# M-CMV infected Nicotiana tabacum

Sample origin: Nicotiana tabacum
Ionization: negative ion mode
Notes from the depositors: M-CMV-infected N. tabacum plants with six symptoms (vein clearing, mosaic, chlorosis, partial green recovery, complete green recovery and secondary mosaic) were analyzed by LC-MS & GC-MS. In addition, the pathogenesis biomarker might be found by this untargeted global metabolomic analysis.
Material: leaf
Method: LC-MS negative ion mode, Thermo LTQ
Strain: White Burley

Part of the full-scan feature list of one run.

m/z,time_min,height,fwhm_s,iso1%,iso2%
522.6,5.00,5.7e2,6,-,-
730.4,5.00,5.6e2,5,-,-
942.6,5.00,5.6e2,4,-,-
372.3,5.01,1.4e3,6,-,-
440.8,5.01,1.0e3,15,-,-
625.5,5.01,8.6e2,6,-,-
671.2,5.01,8.6e2,3,-,-
611.2,5.01,8.1e2,6,-,-
568.4,5.01,7.8e2,10,-,-
245.1,5.01,7.7e2,25,-,-
571.4,5.01,7.0e2,18,-,-
787.2,5.01,5.9e2,3,-,-
621.4,5.01,5.7e2,2,-,-
785.3,5.01,5.5e2,3,-,-
663.2,5.01,5.1e2,4,-,-
693.4,5.01,5.1e2,2,-,-
250.2,5.02,4.4e3,2,-,-
440.4,5.02,1.2e3,2,-,-
583.4,5.02,1.0e3,4,-,-
464.7,5.02,9.2e2,5,-,-
377.0,5.02,8.0e2,2,-,-
564.9,5.02,6.9e2,6,-,-
273.1,5.03,2.6e3,4,-,-
379.3,5.03,2.1e3,4,-,-
527.3,5.03,1.7e3,4,39,-
393.5,5.03,1.4e3,3,-,-
364.7,5.03,1.1e3,4,-,-
665.3,5.03,8.8e2,3,-,-
398.2,5.03,7.8e2,8,-,-
805.4,5.03,7.7e2,13,-,-
649.3,5.03,7.0e2,4,-,-
794.8,5.03,6.9e2,5,-,-
555.5,5.03,5.5e2,5,-,-
585.5,5.03,5.1e2,3,-,-
307.4,5.04,4.8e3,2,-,-
697.2,5.04,4.5e3,2,53,-
365.3,5.04,3.9e3,2,26,-
359.4,5.04,3.4e3,3,-,-
382.1,5.04,2.8e3,1,-,-
221.2,5.04,2.3e3,2,-,-
405.2,5.04,2.1e3,2,-,-
474.8,5.04,2.1e3,2,-,-
442.9,5.04,2.1e3,3,38,-
696.5,5.04,2.1e3,2,-,-
378.9,5.04,1.5e3,5,-,-
457.2,5.04,1.1e3,4,-,-
394.5,5.04,1.1e3,9,-,-
330.4,5.04,9.6e2,11,-,-
376.3,5.04,9.3e2,5,-,-
933.5,5.04,9.2e2,5,-,-
772.5,5.04,8.2e2,11,-,-
761.5,5.04,8.2e2,3,-,-
407.3,5.04,7.6e2,9,-,-
694.6,5.04,7.1e2,8,-,-
744.8,5.04,6.9e2,5,-,-
434.5,5.04,6.8e2,3,-,-
535.4,5.04,5.4e2,7,-,-
801.2,5.04,5.3e2,3,-,-
385.2,5.04,3.5e3,2,-,-
235.2,5.04,2.9e3,2,-,-
421.2,5.04,2.8e3,3,32,-
707.3,5.04,2.6e3,2,62,-
413.0,5.04,2.4e3,3,-,-
420.5,5.04,1.7e3,4,-,-
305.3,5.04,1.6e3,2,-,-
326.5,5.04,1.2e3,6,-,-
286.6,5.04,1.2e3,10,-,-
603.3,5.04,1.2e3,4,-,-
669.0,5.04,1.1e3,7,-,-
526.5,5.04,8.8e2,7,-,-
937.3,5.04,8.4e2,5,-,-
831.8,5.04,8.4e2,4,-,-
705.4,5.04,8.4e2,4,-,-
392.7,5.04,8.4e2,10,-,-
936.4,5.04,8.3e2,7,-,-
675.4,5.04,6.7e2,3,-,-
654.4,5.04,6.5e2,7,-,-
891.3,5.04,6.2e2,8,-,-
261.2,5.04,6.2e2,17,-,-
289.3,5.04,5.9e2,3,-,-
746.6,5.04,5.2e2,6,-,-
432.2,5.05,2.1e3,3,-,-
223.2,5.05,2.0e3,3,-,-
605.3,5.05,1.9e3,2,-,-
451.4,5.05,1.7e3,4,-,-
952.3,5.05,1.1e3,2,-,-
370.3,5.05,8.4e2,8,-,-
718.4,5.05,7.9e2,5,-,-
541.3,5.05,7.8e2,11,-,-
487.3,5.05,6.8e2,9,-,-
664.4,5.05,6.8e2,5,-,-
629.4,5.06,3.1e3,2,-,-
287.4,5.06,2.7e3,4,-,-
280.3,5.06,2.3e3,3,-,-
232.2,5.06,1.4e3,7,-,-
334.8,5.06,1.4e3,3,-,-
651.4,5.06,1.4e3,8,51,-
430.3,5.06,1.3e3,4,-,-
224.3,5.06,8.3e2,7,-,-
238.5,5.06,7.9e2,2,-,-
624.5,5.06,7.5e2,7,-,-
534.5,5.06,7.4e2,4,-,-
847.2,5.06,7.0e2,4,-,-
573.4,5.06,6.8e2,10,-,-
815.6,5.06,6.0e2,5,-,-
553.3,5.06,5.3e2,11,-,-
287.1,5.07,2.8e3,4,-,-
523.4,5.07,2.1e3,2,41,-
411.2,5.07,1.4e3,2,-,-
412.3,5.07,8.1e2,3,-,-
247.2,5.07,8.0e2,5,-,-
467.3,5.07,7.9e2,13,-,-
776.9,5.07,7.3e2,5,-,-
494.6,5.07,6.4e2,6,-,-
543.4,5.07,6.2e2,7,-,-
834.1,5.07,6.0e2,4,-,-
874.3,5.07,5.8e2,3,-,-
252.2,5.07,5.2e2,6,-,-
373.2,5.08,2.9e3,15,-,-
419.3,5.08,1.4e3,3,-,-
817.0,5.08,9.8e2,6,-,-
657.4,5.08,8.3e2,2,-,-
837.4,5.08,5.8e2,7,-,-
644.6,5.08,5.4e2,4,-,-
829.6,5.08,5.2e2,3,-,-
482.6,5.09,4.0e3,3,-,-
164.1,5.09,3.2e3,147,-,-
396.4,5.09,2.7e3,3,-,-
531.0,5.09,2.0e3,2,-,-
580.6,5.09,1.7e3,2,61,-
947.0,5.09,1.3e3,2,-,-
567.0,5.09,1.2e3,4,-,-
481.4,5.09,1.2e3,12,-,-
627.4,5.09,1.2e3,6,-,-
589.3,5.09,1.1e3,3,-,-
469.5,5.09,1.1e3,6,-,-
939.5,5.09,8.1e2,7,-,-
548.4,5.09,8.0e2,11,-,-
509.4,5.09,7.7e2,13,-,-
613.4,5.09,7.7e2,2,-,-
245.2,5.09,7.6e2,17,-,-
567.6,5.09,7.6e2,6,-,-
959.2,5.09,7.0e2,5,-,-
648.6,5.09,6.3e2,4,-,-
800.8,5.09,6.2e2,2,-,-
512.7,5.09,5.7e2,6,-,-
437.4,5.09,4.0e3,2,35,-
593.1,5.09,3.1e3,3,46,-
335.3,5.09,2.0e3,5,-,-
398.2,5.09,9.9e2,2,-,-
588.6,5.09,9.9e2,5,-,-
687.3,5.09,8.2e2,7,65,-
761.4,5.09,8.0e2,2,-,-
686.5,5.09,7.9e2,9,-,-
892.4,5.09,7.1e2,9,-,-
756.4,5.09,6.6e2,6,-,-
391.2,5.09,6.0e2,5,-,-
426.4,5.09,5.9e2,8,-,-
797.3,5.09,5.6e2,4,-,-
791.5,5.10,4.4e3,4,41,16
417.1,5.10,1.7e3,2,-,-
371.0,5.10,1.7e3,5,-,-
440.5,5.10,1.5e3,4,-,-
408.4,5.10,1.2e3,4,-,-
286.4,5.10,1.1e3,9,-,-
827.4,5.10,8.8e2,6,-,-
682.8,5.10,8.4e2,3,-,-
717.4,5.10,8.4e2,12,-,-
986.4,5.10,7.7e2,4,-,-
781.5,5.10,7.6e2,9,-,-
672.7,5.10,7.1e2,8,-,-
486.4,5.10,7.1e2,3,-,-
689.3,5.10,7.1e2,2,-,-
545.3,5.11,3.0e3,2,28,-
328.4,5.11,1.7e3,9,-,-
364.5,5.11,1.4e3,12,-,-
821.7,5.11,1.1e3,7,-,-
779.4,5.11,9.5e2,5,-,-
641.5,5.11,7.2e2,3,-,-
528.7,5.11,6.4e2,4,-,-
352.3,5.11,6.3e2,21,-,-
274.2,5.11,5.7e2,5,-,-
729.5,5.11,5.7e2,6,-,-
322.3,5.12,3.8e3,2,-,-
321.3,5.12,3.3e3,2,-,-
327.3,5.12,2.5e3,25,-,-
378.4,5.12,8.5e2,12,-,-
474.8,5.12,7.0e2,4,-,-
795.5,5.12,6.9e2,4,-,-
296.6,5.12,6.8e2,6,-,-
725.4,5.12,6.1e2,6,-,-
501.3,5.12,2.0e3,4,-,-
237.2,5.12,1.8e3,2,-,-
336.5,5.12,1.7e3,6,-,-
230.2,5.12,9.4e2,16,-,-
816.6,5.12,9.2e2,7,-,-
873.5,5.12,8.5e2,3,-,-
496.6,5.12,8.5e2,3,-,-
591.2,5.12,8.1e2,8,-,-
266.4,5.12,7.8e2,8,-,-
665.3,5.12,7.3e2,7,-,-
803.3,5.12,6.7e2,3,-,-
587.4,5.12,5.9e2,4,-,-
870.6,5.12,5.2e2,3,-,-
442.4,5.12,5.2e2,2,-,-
497.4,5.13,2.7e3,3,45,-
400.3,5.13,1.4e3,12,-,-
205.2,5.13,1.4e3,14,-,-
96.3,5.13,1.2e3,3,-,-
386.4,5.13,1.2e3,3,-,-
711.1,5.13,1.1e3,9,-,-
468.5,5.13,7.4e2,5,-,-
619.1,5.14,3.1e3,2,-,-
160.4,5.14,2.4e3,3,-,-
655.4,5.14,1.5e3,2,-,-
721.4,5.14,1.5e3,4,-,-
530.4,5.14,1.3e3,4,-,-
463.4,5.14,1.2e3,12,-,-
499.3,5.14,1.2e3,16,-,-
215.2,5.14,1.2e3,3,-,-
833.0,5.14,1.1e3,2,-,-
543.4,5.14,1.0e3,8,-,-
626.6,5.14,6.1e2,5,-,-
271.4,5.15,3.9e3,13,28,-
621.2,5.15,3.3e3,4,27,-
288.3,5.15,3.2e3,2,33,-
324.3,5.15,2.0e3,2,-,-
342.3,5.15,1.9e3,3,-,-
869.6,5.15,1.6e3,2,-,-
418.5,5.15,5.9e2,5,-,-
249.2,5.16,3.5e3,2,-,-
368.4,5.16,2.6e3,2,-,-
912.8,5.16,1.6e3,4,-,-
689.5,5.16,8.4e2,3,-,-
585.5,5.16,5.9e2,3,-,-
217.2,5.16,5.5e2,5,-,-
697.4,5.17,1.8e3,3,-,-
940.8,5.17,1.8e3,2,-,-
646.6,5.17,1.5e3,7,-,-
669.6,5.17,1.1e3,7,-,-
957.4,5.17,6.8e2,7,-,-
247.2,5.17,6.8e2,4,-,-
677.4,5.17,5.9e2,4,-,-
861.3,5.17,2.4e3,3,-,-
381.3,5.17,1.9e3,7,-,-
393.1,5.17,1.2e3,4,-,-
610.5,5.17,8.3e2,5,-,-
495.5,5.17,6.9e2,9,-,-
485.4,5.18,3.3e3,3,37,-
773.4,5.18,1.7e3,5,-,-
631.4,5.18,1.4e3,5,-,-
382.4,5.18,1.1e3,5,-,-
374.3,5.18,9.4e2,13,-,-
624.7,5.18,8.7e2,4,-,-
841.5,5.18,6.2e2,8,-,-
643.4,5.18,6.2e2,3,-,-
351.3,5.19,3.0e3,4,27,-
613.3,5.19,2.8e3,2,-,-
268.4,5.19,2.1e3,2,-,-
282.4,5.19,1.3e3,7,-,-
681.8,5.19,1.2e3,3,-,-
362.5,5.19,9.5e2,17,-,-
414.5,5.19,7.6e2,6,-,-
611.1,5.19,7.5e2,3,-,-
889.4,5.19,6.1e2,7,-,-
921.6,5.20,4.6e3,3,48,-
317.4,5.20,4.3e3,3,-,-
264.4,5.20,3.6e3,2,-,-
509.2,5.20,1.6e3,5,-,-
473.4,5.20,1.1e3,12,-,-
308.4,5.20,1.1e3,5,-,-
523.5,5.20,9.2e2,3,-,-
842.6,5.20,6.7e2,3,-,-
899.8,5.20,5.1e2,5,-,-
691.4,5.21,4.3e3,2,50,-
697.9,5.21,2.5e3,2,-,-
290.4,5.21,2.4e3,2,-,-
460.5,5.21,2.0e3,3,-,-
818.3,5.21,1.9e3,19,-,-
489.4,5.21,1.6e3,5,-,-
744.9,5.21,1.5e3,3,-,-
394.2,5.21,1.5e3,7,-,-
671.5,5.21,1.4e3,3,52,-
455.5,5.21,1.3e3,5,-,-
673.4,5.21,1.3e3,2,-,-
461.4,5.21,1.3e3,17,-,-
762.8,5.21,1.0e3,3,-,-
723.5,5.21,9.5e2,6,-,-
487.5,5.21,9.0e2,6,-,-
565.4,5.21,7.5e2,3,-,-
306.3,5.21,7.5e2,6,-,-
694.9,5.21,7.4e2,4,-,-
963.3,5.21,6.6e2,5,-,-
288.5,5.21,5.9e2,4,-,-
193.2,5.21,4.8e3,3,-,-
579.1,5.21,3.5e3,3,-,-
697.0,5.21,3.3e3,3,-,-
401.1,5.21,2.6e3,18,39,-
415.3,5.21,2.5e3,20,-,-
774.8,5.21,1.9e3,3,-,-
797.5,5.21,1.4e3,3,57,-
727.5,5.21,1.2e3,9,-,-
757.4,5.21,1.2e3,8,-,-
817.7,5.21,1.0e3,6,-,-
453.3,5.21,9.9e2,6,-,-
432.6,5.21,9.7e2,3,-,-
549.3,5.21,9.7e2,8,-,-
741.3,5.21,7.8e2,5,-,-
581.4,5.21,7.8e2,2,-,-
752.1,5.21,6.6e2,4,-,-
725.7,5.21,6.4e2,3,-,-
739.1,5.21,5.7e2,3,-,-
833.9,5.22,2.5e3,5,-,-
395.5,5.22,2.1e3,3,-,-
391.3,5.22,1.4e3,5,-,-
431.3,5.22,1.3e3,5,-,-
758.6,5.22,1.2e3,12,-,-
416.4,5.22,1.2e3,10,-,-
126.1,5.22,1.0e3,15,-,-
389.3,5.22,9.3e2,15,-,-
596.5,5.23,4.7e3,2,50,-
341.4,5.23,4.5e3,2,-,-
649.1,5.23,2.9e3,3,33,-
229.0,5.23,2.8e3,52,-,-
320.5,5.23,2.7e3,5,-,-
354.6,5.23,2.4e3,3,-,-
873.1,5.23,1.7e3,6,-,-
162.1,5.23,1.1e3,50,-,-
869.7,5.23,1.1e3,5,-,-
220.4,5.23,1.0e3,11,-,-
892.5,5.23,8.3e2,5,-,-
511.4,5.23,7.0e2,3,-,-
964.7,5.23,6.9e2,4,-,-
537.3,5.24,3.5e3,2,-,-
160.5,5.24,2.5e3,4,-,-
399.2,5.24,2.4e3,7,-,-
178.4,5.24,1.8e3,3,-,-
513.6,5.24,1.3e3,3,-,-
740.7,5.24,1.3e3,4,-,-
423.4,5.24,1.2e3,8,-,-
450.5,5.24,7.8e2,3,-,-
957.0,5.24,7.3e2,2,-,-
951.6,5.24,6.6e2,2,-,-
258.3,5.24,6.4e2,5,-,-
698.5,5.25,4.2e3,2,-,-
655.4,5.25,3.6e3,1,50,-
721.1,5.25,3.2e3,1,34,-
657.4,5.25,2.8e3,2,47,-
659.3,5.25,2.8e3,4,-,-
831.8,5.25,2.6e3,4,-,-
643.2,5.25,2.4e3,2,-,-
592.4,5.25,1.5e3,3,-,-
427.4,5.25,1.5e3,12,-,-
366.3,5.25,1.2e3,3,-,-
280.6,5.25,1.1e3,3,-,-
437.5,5.25,7.1e2,4,-,-
893.5,5.25,6.4e2,4,-,-
609.2,5.25,5.6e2,4,-,-
529.3,5.26,2.6e3,2,-,-
392.6,5.26,1.4e3,4,-,-
359.3,5.27,4.9e3,2,-,-
338.6,5.27,2.8e3,3,-,-
144.2,5.27,2.7e3,33,-,-
383.3,5.27,2.2e3,4,-,-
748.7,5.27,1.9e3,14,-,-
676.7,5.27,1.9e3,3,-,-
651.5,5.27,1.9e3,5,-,-
106.3,5.27,1.8e3,8,-,-
384.4,5.27,1.6e3,4,-,-
874.0,5.27,1.6e3,6,-,-
393.6,5.27,1.5e3,5,-,-
683.0,5.27,1.5e3,6,-,-
388.6,5.27,1.3e3,8,-,-
737.4,5.27,8.9e2,6,-,-
531.4,5.27,6.5e2,3,-,-
816.6,5.27,6.5e2,3,-,-
358.4,5.28,1.9e3,6,-,-
456.5,5.28,1.8e3,3,-,-
846.9,5.28,1.7e3,3,-,-
513.4,5.28,1.4e3,13,-,-
287.3,5.28,1.4e3,7,-,-
514.4,5.28,1.4e3,3,-,-
780.7,5.28,9.8e2,7,-,-
887.2,5.28,9.3e2,5,-,-
449.4,5.28,8.8e2,7,-,-
724.8,5.28,7.1e2,2,-,-
430.3,5.28,6.6e2,3,-,-
243.3,5.28,3.8e3,4,-,-
725.8,5.28,3.3e3,2,53,-
628.6,5.28,2.8e3,4,-,-
373.6,5.28,1.5e3,6,-,-
819.4,5.28,1.4e3,11,-,-
930.7,5.28,1.3e3,6,-,-
274.4,5.28,1.2e3,4,-,-
465.4,5.28,1.1e3,13,-,-
848.3,5.28,9.0e2,4,-,-
614.8,5.28,6.9e2,3,-,-
680.9,5.29,4.5e3,1,-,-
300.4,5.29,4.1e3,2,-,-
360.3,5.29,3.7e3,2,-,-
